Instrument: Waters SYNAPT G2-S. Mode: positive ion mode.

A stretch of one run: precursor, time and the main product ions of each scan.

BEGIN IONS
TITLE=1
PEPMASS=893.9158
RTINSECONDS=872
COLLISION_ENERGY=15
84.081 59
86.098 59
129.104 84
717.930 48
789.835 75
824.499 90
825.000 75
862.390 52
882.911 58
889.290 59
890.604 48
891.259 67
892.313 48
893.917 100
END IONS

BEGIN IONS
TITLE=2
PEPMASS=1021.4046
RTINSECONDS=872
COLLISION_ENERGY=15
717.439 17
1004.320 13
1004.694 16
1008.022 22
1009.178 14
1010.368 19
1017.916 14
1018.049 17
1018.397 18
1019.396 14
1019.563 15
1019.857 20
1021.393 100
1021.418 35
END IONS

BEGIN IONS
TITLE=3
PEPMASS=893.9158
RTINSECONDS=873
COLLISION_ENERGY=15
84.082 45
129.103 100
717.937 54
755.083 48
815.965 65
824.499 69
825.001 53
882.040 46
885.411 52
891.468 49
891.814 45
891.946 65
893.906 48
893.927 54
END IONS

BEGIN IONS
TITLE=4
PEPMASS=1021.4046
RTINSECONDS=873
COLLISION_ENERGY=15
824.500 16
988.022 14
997.852 16
1004.916 15
1012.934 14
1013.721 13
1016.027 14
1016.438 18
1016.796 18
1017.117 14
1019.251 14
1019.492 15
1019.776 23
1021.404 100
END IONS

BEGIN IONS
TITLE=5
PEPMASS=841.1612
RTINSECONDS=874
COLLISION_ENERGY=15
84.082 64
86.097 48
120.082 50
129.103 100
699.399 70
717.435 75
717.941 53
818.304 77
824.496 68
825.001 50
825.016 45
831.335 48
836.407 46
837.447 48
END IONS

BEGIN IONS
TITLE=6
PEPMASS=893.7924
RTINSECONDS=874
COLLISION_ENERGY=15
84.082 91
120.082 92
129.103 96
149.159 81
574.867 60
717.437 100
815.253 62
824.498 61
831.391 72
841.155 57
849.194 53
866.893 59
882.292 81
893.788 57
END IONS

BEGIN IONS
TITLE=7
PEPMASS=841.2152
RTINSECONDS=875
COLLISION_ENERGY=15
84.081 64
86.098 51
120.081 51
129.103 100
574.868 47
631.413 38
717.436 56
717.933 75
824.502 82
825.009 61
830.385 49
837.932 42
839.204 80
839.383 90
END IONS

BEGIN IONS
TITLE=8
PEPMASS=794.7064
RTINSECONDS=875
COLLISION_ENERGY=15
84.082 100
86.097 57
120.081 75
129.103 89
631.411 53
631.907 44
699.394 50
717.448 52
717.938 56
740.562 70
763.615 46
774.482 59
783.854 46
789.809 50
END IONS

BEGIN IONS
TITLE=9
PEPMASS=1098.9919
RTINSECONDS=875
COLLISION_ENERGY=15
911.666 52
1041.162 58
1046.127 37
1048.586 48
1057.870 41
1074.674 47
1079.094 59
1082.800 53
1086.653 43
1089.613 73
1093.172 44
1094.593 100
1096.152 42
1096.658 48
END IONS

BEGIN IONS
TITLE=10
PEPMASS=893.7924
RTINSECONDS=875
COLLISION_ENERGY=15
84.082 77
129.104 94
717.438 97
717.935 72
773.968 68
824.499 92
825.000 96
853.644 59
883.216 85
883.349 79
885.508 91
890.723 70
891.530 100
891.793 59
END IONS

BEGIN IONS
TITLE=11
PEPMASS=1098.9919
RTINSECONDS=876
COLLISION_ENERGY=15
129.104 30
717.432 29
773.982 28
824.998 37
1040.382 46
1069.485 32
1084.555 29
1087.643 28
1087.722 45
1091.582 29
1091.942 30
1096.192 33
1096.983 100
1097.012 35
END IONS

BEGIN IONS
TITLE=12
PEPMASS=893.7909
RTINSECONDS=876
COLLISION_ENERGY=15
129.103 69
571.850 47
717.434 44
763.058 48
800.730 47
824.501 46
824.999 46
881.633 58
882.039 47
882.396 64
888.907 56
891.534 42
891.800 42
893.790 100
END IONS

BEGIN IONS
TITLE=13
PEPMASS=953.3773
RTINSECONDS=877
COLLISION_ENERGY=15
86.097 46
129.104 73
717.434 52
717.939 52
825.007 52
937.274 61
939.690 52
941.966 49
948.221 52
949.497 44
950.250 44
951.242 60
951.712 65
953.374 100
END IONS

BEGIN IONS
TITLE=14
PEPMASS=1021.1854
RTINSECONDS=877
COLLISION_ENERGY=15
717.936 31
825.001 43
941.049 35
966.044 30
985.075 28
1007.751 38
1010.940 31
1016.280 44
1016.998 32
1018.781 50
1019.103 32
1019.315 29
1019.376 39
1021.180 100
END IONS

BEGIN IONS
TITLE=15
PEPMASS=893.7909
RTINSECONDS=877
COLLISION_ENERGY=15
82.933 21
120.083 20
129.103 42
717.434 30
717.938 23
718.440 21
824.502 37
825.002 37
876.498 37
882.908 29
883.677 21
891.554 22
892.104 24
893.792 100
END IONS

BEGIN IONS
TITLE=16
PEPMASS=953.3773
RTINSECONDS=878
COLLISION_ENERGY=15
129.103 14
718.440 11
824.502 12
933.074 15
933.720 18
935.915 13
942.169 15
942.582 12
947.350 12
949.103 13
950.733 12
951.577 24
951.865 12
953.374 100
END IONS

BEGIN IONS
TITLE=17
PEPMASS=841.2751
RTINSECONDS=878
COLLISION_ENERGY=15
84.081 57
86.097 64
129.105 100
699.736 61
717.438 99
717.937 84
718.441 60
786.171 47
824.499 65
825.008 52
829.569 54
833.752 50
837.710 47
839.731 61
END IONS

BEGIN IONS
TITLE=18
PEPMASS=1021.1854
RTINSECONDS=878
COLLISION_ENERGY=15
260.929 32
717.941 27
988.769 27
998.075 24
1005.872 24
1006.691 26
1012.174 24
1016.474 29
1016.729 24
1017.834 25
1018.049 26
1018.643 53
1018.960 40
1021.191 100
END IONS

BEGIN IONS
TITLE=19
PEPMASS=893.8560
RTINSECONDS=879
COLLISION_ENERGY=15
86.099 41
120.081 42
129.104 51
150.030 62
717.433 52
824.500 42
825.001 52
825.233 100
836.459 62
844.827 67
861.790 42
869.259 66
871.662 57
883.406 47
END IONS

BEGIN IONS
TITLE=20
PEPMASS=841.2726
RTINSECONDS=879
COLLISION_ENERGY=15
84.082 48
86.098 61
129.103 100
243.301 55
699.065 46
717.433 87
717.938 69
820.187 47
824.464 90
824.504 49
826.514 81
831.442 49
832.706 55
839.269 46
END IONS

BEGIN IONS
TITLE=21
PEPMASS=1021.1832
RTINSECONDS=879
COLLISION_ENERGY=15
909.045 35
988.690 40
998.373 42
1005.378 35
1007.047 33
1007.209 34
1012.145 76
1016.037 46
1017.187 43
1017.897 46
1018.687 36
1019.104 39
1021.175 100
1021.193 58
END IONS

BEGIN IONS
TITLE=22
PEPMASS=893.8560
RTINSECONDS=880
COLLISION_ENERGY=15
84.081 59
86.097 91
129.103 71
631.411 88
717.427 100
824.495 76
824.994 99
857.673 67
878.276 89
889.029 66
890.658 95
890.785 69
890.814 73
893.854 76
END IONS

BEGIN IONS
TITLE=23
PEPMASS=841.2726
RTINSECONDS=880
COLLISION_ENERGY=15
84.081 45
120.082 47
129.104 47
706.817 44
717.432 100
788.460 65
812.755 67
816.123 53
823.388 71
824.501 51
825.002 60
826.132 61
830.282 52
838.056 52
END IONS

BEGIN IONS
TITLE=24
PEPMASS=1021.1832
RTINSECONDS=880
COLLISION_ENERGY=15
824.508 19
990.119 30
995.637 20
1001.762 20
1006.169 20
1007.203 31
1009.334 15
1011.675 21
1013.431 22
1013.590 18
1014.014 17
1018.207 18
1019.109 28
1021.187 100
END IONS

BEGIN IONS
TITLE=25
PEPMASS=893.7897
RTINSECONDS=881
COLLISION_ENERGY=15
129.103 88
249.122 72
717.434 74
793.671 61
810.668 77
828.961 66
841.628 100
848.453 99
861.997 77
862.587 90
862.962 90
864.239 61
891.288 67
891.914 55
END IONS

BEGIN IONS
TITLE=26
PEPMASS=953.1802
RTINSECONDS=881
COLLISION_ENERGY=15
84.081 56
699.384 57
717.438 99
717.931 54
824.502 100
877.346 69
883.892 61
903.043 73
920.286 60
926.241 61
932.935 61
941.889 77
949.006 59
953.170 68
END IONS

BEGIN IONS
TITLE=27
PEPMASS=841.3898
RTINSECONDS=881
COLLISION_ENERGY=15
84.082 60
129.103 98
631.918 70
699.068 60
717.437 62
774.890 69
778.794 100
793.358 68
811.976 79
825.003 61
828.086 61
833.491 77
835.184 58
836.700 58
END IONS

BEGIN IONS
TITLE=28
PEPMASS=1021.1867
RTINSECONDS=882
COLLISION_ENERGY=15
717.434 40
951.741 41
978.083 45
999.720 45
1013.122 40
1015.537 38
1015.837 38
1017.574 42
1017.648 46
1018.555 40
1018.744 39
1019.103 62
1019.453 53
1021.187 100
END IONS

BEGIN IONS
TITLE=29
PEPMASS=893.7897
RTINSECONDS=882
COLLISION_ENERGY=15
129.103 61
177.864 78
825.005 62
844.487 80
865.673 80
875.278 100
878.883 62
884.691 79
885.039 64
891.306 88
891.433 87
891.464 65
891.718 61
893.791 61
END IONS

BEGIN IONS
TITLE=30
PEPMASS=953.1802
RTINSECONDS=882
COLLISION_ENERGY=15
717.937 41
814.307 100
824.497 45
910.671 36
914.301 35
915.911 40
916.825 36
932.995 69
939.885 36
940.488 39
941.563 37
942.201 49
950.090 42
953.167 65
END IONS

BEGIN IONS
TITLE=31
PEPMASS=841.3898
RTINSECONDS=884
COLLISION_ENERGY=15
129.105 87
342.130 82
550.007 85
648.321 87
674.005 65
693.388 58
698.975 76
700.054 79
717.445 62
760.612 65
789.567 72
812.497 82
813.352 77
825.008 100
END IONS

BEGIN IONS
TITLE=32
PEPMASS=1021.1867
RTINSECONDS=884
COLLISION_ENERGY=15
84.082 53
673.823 37
774.478 52
824.487 43
929.594 81
948.037 38
1004.698 61
1004.798 41
1010.671 100
1016.067 48
1018.472 38
1018.741 48
1019.215 46
1019.253 60
END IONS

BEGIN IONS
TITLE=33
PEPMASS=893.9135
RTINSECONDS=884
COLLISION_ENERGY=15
289.306 53
815.973 66
832.896 52
841.321 65
844.018 59
854.106 89
860.768 53
862.395 86
880.701 72
882.029 68
887.045 100
889.321 53
890.667 53
893.905 48
END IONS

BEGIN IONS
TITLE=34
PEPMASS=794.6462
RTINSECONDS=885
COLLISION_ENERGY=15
129.104 56
574.870 87
594.350 52
607.576 52
634.371 51
717.931 91
756.315 76
772.424 66
779.210 100
785.735 93
787.224 52
787.285 77
789.051 62
792.530 93
END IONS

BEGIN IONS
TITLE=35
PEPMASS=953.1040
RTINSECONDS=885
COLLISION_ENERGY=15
556.293 22
717.437 21
874.655 44
902.765 20
927.170 26
931.092 19
934.518 55
938.319 22
942.898 32
943.110 29
946.744 33
948.945 21
950.292 100
951.162 20
END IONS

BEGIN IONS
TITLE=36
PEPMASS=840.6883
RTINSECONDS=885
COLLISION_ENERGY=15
129.105 63
245.098 61
665.708 62
717.935 61
732.958 74
733.329 90
778.120 65
791.011 61
809.433 70
813.329 72
824.504 80
824.724 72
829.818 93
837.088 100
END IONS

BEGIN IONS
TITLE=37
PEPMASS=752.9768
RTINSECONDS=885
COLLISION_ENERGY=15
84.081 58
129.102 51
342.127 49
546.265 45
595.275 54
610.045 77
656.782 100
680.109 47
681.380 54
699.736 67
700.044 45
740.675 49
745.144 51
748.467 55
END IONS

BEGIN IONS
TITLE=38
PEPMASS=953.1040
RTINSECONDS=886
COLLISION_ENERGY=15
120.084 32
187.226 49
350.179 41
451.702 72
631.910 40
717.433 67
773.981 37
890.014 33
890.146 34
900.957 50
915.025 100
920.658 46
936.097 32
942.308 52
END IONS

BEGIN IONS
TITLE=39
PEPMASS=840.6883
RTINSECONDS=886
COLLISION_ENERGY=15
84.082 53
104.053 56
129.104 60
573.280 55
631.902 55
640.027 55
665.714 100
707.585 52
712.151 63
790.534 54
794.218 80
808.809 48
813.836 70
832.854 81
END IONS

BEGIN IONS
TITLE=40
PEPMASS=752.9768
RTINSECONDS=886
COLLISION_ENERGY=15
129.103 71
469.256 48
523.921 44
550.335 53
574.873 62
665.849 60
678.544 56
679.058 88
681.359 100
693.063 50
699.000 42
708.004 56
733.037 63
736.921 75
END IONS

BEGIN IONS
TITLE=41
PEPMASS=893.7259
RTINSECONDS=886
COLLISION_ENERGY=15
135.040 56
768.876 72
794.820 60
804.338 58
815.846 58
849.510 51
856.874 69
857.501 64
863.895 65
872.121 100
875.605 69
877.948 69
879.280 81
893.738 84
END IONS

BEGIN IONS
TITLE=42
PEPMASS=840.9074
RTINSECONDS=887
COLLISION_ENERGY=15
129.103 86
136.076 42
226.042 100
342.132 38
524.803 39
540.048 35
691.211 56
705.069 46
709.888 38
775.209 34
784.764 63
786.532 37
821.611 39
823.921 35
END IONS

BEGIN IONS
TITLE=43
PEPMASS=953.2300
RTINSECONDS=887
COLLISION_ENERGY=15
125.077 32
699.401 41
717.435 46
717.938 33
765.643 35
801.052 41
815.037 45
833.397 34
838.490 29
888.079 29
908.081 35
924.582 57
935.806 41
943.577 100
END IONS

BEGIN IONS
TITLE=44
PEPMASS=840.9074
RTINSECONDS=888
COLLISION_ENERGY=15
120.081 84
199.077 62
550.349 66
574.874 77
593.673 81
602.586 72
731.592 100
746.572 86
759.600 68
789.467 66
791.132 94
802.914 85
813.096 64
824.496 73
END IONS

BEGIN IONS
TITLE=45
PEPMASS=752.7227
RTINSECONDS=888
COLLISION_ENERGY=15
84.082 64
342.132 43
376.229 49
518.187 49
550.002 84
641.116 100
660.890 50
694.065 57
696.387 74
703.296 62
703.706 68
708.916 60
709.778 95
747.420 62
END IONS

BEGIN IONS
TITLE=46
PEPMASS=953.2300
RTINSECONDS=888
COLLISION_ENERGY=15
469.411 45
589.647 57
659.393 43
780.581 50
791.063 91
795.143 63
819.439 36
851.508 41
863.662 49
890.027 37
905.268 39
932.363 51
935.415 40
946.772 100
END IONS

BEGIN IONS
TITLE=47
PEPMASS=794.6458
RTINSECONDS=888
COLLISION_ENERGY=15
84.084 44
104.055 33
560.727 33
575.375 33
579.984 60
598.582 35
630.981 38
659.714 50
698.153 100
718.781 45
761.407 45
762.742 50
786.442 54
791.425 95
END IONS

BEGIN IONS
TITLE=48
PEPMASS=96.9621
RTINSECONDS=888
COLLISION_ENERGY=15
54.911 100
88.005 62
90.016 47
END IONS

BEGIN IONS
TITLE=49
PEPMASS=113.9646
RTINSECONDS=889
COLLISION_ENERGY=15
60.634 100
END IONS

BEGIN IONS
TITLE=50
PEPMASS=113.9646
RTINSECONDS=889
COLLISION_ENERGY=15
99.040 21
105.382 100
END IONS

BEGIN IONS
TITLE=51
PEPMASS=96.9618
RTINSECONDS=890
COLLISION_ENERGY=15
50.723 8
58.632 30
59.728 8
62.639 58
73.218 6
73.888 6
75.148 59
77.934 5
83.229 100
84.831 6
88.809 18
91.896 5
92.460 17
END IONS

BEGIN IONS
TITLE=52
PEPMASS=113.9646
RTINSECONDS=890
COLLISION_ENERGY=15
66.426 100
66.459 3
84.218 4
107.256 4
109.201 10
END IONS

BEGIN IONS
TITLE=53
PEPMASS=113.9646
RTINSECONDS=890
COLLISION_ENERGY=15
91.560 100
103.952 12
END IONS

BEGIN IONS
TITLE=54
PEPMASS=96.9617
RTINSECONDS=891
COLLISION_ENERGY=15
50.300 48
53.445 54
56.688 27
60.192 54
66.431 22
67.243 100
68.877 94
72.027 25
80.698 27
82.365 22
82.927 22
84.727 27
90.730 25
END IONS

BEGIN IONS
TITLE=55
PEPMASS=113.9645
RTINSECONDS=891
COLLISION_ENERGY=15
81.061 100
95.040 18
110.498 30
END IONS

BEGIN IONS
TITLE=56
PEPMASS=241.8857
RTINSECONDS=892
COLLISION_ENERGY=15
128.876 100
144.867 47
145.865 69
172.863 37
184.886 71
185.045 35
202.088 47
END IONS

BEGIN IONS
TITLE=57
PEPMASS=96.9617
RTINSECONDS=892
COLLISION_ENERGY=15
51.054 31
55.031 49
72.123 100
END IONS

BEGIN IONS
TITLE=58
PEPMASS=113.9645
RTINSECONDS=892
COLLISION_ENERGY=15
55.934 89
59.548 100
END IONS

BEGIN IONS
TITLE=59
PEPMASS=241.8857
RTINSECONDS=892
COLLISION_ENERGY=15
59.930 82
105.918 83
111.874 51
113.964 86
131.062 77
132.056 51
139.867 46
158.896 57
162.159 54
172.847 80
175.083 54
215.826 100
227.790 89
229.052 83
END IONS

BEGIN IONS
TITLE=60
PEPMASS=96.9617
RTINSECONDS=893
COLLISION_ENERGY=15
57.145 70
59.683 67
61.604 44
69.965 52
81.536 63
89.481 100
91.290 35
92.734 40
END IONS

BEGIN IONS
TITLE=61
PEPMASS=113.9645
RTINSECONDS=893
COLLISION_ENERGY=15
92.076 58
96.015 100
END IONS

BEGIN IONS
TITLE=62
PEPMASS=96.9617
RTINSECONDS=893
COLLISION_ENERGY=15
66.515 100
END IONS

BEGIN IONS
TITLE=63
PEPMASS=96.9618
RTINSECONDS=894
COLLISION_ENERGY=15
50.108 46
50.405 100
57.569 65
61.583 58
62.418 38
63.427 48
67.695 29
70.795 65
73.469 38
77.896 56
78.256 37
84.769 73
84.885 38
91.669 37
END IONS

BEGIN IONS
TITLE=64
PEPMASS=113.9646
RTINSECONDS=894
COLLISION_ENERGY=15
90.457 100
90.496 4
END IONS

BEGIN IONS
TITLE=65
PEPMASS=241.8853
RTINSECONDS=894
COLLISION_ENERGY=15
113.962 47
115.054 32
139.865 42
155.862 100
156.890 33
159.928 30
160.086 54
161.974 32
171.930 49
172.861 44
172.866 75
184.778 54
186.107 42
186.930 42
END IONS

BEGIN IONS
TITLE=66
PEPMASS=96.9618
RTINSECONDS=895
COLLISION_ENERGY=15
67.156 100
END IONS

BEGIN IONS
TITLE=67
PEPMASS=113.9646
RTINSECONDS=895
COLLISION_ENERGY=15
58.830 35
58.909 100
END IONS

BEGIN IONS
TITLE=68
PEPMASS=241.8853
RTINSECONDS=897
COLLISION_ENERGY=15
72.936 38
72.940 82
123.891 43
126.892 36
140.893 66
151.921 100
155.858 38
155.965 61
156.957 52
163.919 41
182.124 56
196.866 57
200.122 38
210.878 61
END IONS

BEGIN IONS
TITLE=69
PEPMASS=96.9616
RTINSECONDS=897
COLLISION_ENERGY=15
56.825 25
60.565 30
62.229 43
75.271 32
84.258 100
91.432 27
92.117 68
END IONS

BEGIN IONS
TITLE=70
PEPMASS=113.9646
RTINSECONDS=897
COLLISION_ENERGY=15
56.765 58
79.200 92
81.528 100
END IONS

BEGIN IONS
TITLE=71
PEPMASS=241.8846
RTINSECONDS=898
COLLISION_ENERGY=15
113.963 44
116.963 23
140.872 44
140.877 21
155.858 48
160.022 49
160.891 56
171.868 31
172.863 100
173.873 23
184.883 42
185.081 20
200.856 27
200.923 49
END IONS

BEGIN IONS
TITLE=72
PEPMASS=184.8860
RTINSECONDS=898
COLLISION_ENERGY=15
100.957 66
101.947 100
172.090 69
END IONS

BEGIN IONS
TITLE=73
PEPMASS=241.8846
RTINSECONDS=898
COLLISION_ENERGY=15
114.965 28
116.951 27
127.888 29
140.872 29
140.896 48
141.923 25
155.862 100
156.894 62
156.984 34
165.880 24
172.863 28
185.896 35
191.874 82
204.840 24
END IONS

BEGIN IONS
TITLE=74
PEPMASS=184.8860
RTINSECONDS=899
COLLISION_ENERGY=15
98.963 100
101.948 74
END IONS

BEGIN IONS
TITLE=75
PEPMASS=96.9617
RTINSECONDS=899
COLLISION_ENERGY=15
61.521 8
66.366 19
75.805 100
81.847 10
86.713 12
87.543 44
90.493 9
END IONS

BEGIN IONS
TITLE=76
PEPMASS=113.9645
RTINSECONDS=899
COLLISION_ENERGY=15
83.619 100
END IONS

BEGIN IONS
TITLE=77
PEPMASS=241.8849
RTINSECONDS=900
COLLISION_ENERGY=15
72.937 29
128.053 61
140.870 26
140.874 88
144.918 30
157.865 28
157.879 51
172.862 100
181.942 33
184.863 91
190.101 43
201.867 57
217.834 30
228.788 35
END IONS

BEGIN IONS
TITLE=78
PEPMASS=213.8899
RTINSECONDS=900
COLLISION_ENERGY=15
72.938 44
100.932 100
101.940 72
124.956 72
132.905 52
155.859 53
170.022 84
END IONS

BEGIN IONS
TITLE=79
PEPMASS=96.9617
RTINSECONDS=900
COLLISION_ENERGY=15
84.284 100
END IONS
